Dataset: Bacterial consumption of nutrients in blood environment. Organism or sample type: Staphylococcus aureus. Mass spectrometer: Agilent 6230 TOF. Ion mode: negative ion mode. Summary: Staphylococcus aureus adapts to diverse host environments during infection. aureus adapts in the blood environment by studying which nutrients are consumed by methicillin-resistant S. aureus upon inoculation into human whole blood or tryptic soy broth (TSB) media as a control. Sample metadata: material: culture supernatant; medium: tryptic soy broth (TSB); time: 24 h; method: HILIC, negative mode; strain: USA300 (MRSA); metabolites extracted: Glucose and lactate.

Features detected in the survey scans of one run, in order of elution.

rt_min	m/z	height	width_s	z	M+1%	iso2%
15.41	174.978	9.5e3	27	-	-	-
15.43	199.804	2.2e4	139	-	-	-
15.43	166.832	1.8e4	139	-	-	-
15.43	408.908	5.5e3	136	-	-	-
15.43	254.942	5.2e3	25	-	-	-
15.44	195.810	3.5e4	139	-	-	-
15.46	197.807	4.6e4	139	-	-	-
15.46	187.860	4.2e4	109	1	6	62
15.46	315.832	2.8e4	128	-	-	-
15.46	317.830	2.0e4	137	-	-	-
15.46	176.827	6.4e3	113	-	-	-
15.48	346.889	6.4e3	137	-	-	-
15.48	237.973	5.9e3	10	-	-	-
15.48	424.904	5.7e3	64	-	-	-
15.49	238.858	2.2e4	121	-	-	-
15.49	236.961	7.8e3	14	-	-	-
15.49	191.855	5.5e3	90	-	-	-
15.51	240.854	1.5e4	124	-	-	-
15.51	98.960	5.3e3	19	-	-	-
15.58	111.878	8.3e3	6	-	-	-
15.58	1021.663	8.3e3	12	-	-	-
15.58	236.959	7.7e3	6	-	-	-
15.58	98.957	5.4e3	28	-	-	-
15.61	153.972	7.2e3	17	-	-	-
15.61	357.027	6.4e3	49	-	-	-
15.61	235.032	6.0e3	68	-	-	-
15.63	129.975	1.2e4	20	-	-	-
15.63	204.970	6.9e3	18	-	-	-
15.63	286.027	6.4e3	13	-	-	-
15.63	1038.008	6.0e3	6	-	-	-
15.63	154.971	5.7e3	44	-	-	-
15.64	57.976	1.3e4	20	-	-	-
15.64	103.974	8.1e3	22	-	-	-
15.64	288.860	6.5e3	139	-	-	-
15.66	154.899	7.8e3	19	-	-	-
15.67	174.959	6.4e3	10	-	-	-
15.67	198.961	5.2e3	8	-	-	-
15.69	164.940	1.6e4	94	-	-	-
15.69	348.930	7.6e3	8	-	-	-
15.69	286.862	7.3e3	111	-	-	-
